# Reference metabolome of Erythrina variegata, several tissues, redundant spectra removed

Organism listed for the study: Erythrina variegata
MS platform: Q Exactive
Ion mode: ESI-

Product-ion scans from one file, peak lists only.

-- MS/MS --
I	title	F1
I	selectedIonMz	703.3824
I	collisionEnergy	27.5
#mz	relative abundance
277.2176	100
171.1022	61
703.3748	38
61.9882	30
124.0453	27
135.8788	26
124.8853	26
223.1604	24

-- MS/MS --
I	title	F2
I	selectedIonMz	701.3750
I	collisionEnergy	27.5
#mz	relative abundance
211.1337	100
447.2231	13
183.1390	6
212.1371	6
623.3441	5
59.0138	5
253.0930	4
641.3527	3
101.0246	3
61.9884	3

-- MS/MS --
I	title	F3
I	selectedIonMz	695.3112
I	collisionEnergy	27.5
#mz	relative abundance
59.0138	100
695.3110	43
78.9591	8

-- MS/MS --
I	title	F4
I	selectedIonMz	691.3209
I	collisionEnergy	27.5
#mz	relative abundance
96.9601	100
79.9573	3

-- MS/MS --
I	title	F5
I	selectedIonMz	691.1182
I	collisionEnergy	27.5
#mz	relative abundance
96.9601	100
79.9574	4

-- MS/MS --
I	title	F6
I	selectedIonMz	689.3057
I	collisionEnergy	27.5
#mz	relative abundance
96.9601	100
79.9573	3

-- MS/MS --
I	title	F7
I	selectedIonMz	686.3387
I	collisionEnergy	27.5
#mz	relative abundance
61.9883	100

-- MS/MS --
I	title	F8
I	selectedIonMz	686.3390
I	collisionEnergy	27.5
#mz	relative abundance
61.9883	100

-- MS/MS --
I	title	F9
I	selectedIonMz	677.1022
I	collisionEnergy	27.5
#mz	relative abundance
96.9601	100
79.9573	3

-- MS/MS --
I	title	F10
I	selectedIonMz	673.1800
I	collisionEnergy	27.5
#mz	relative abundance
225.0800	100
96.9600	75
226.0831	4

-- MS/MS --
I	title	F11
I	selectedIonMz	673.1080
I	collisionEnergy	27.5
#mz	relative abundance
96.9601	100
79.9573	4

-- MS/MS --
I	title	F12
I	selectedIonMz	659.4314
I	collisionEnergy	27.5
#mz	relative abundance
59.0138	100
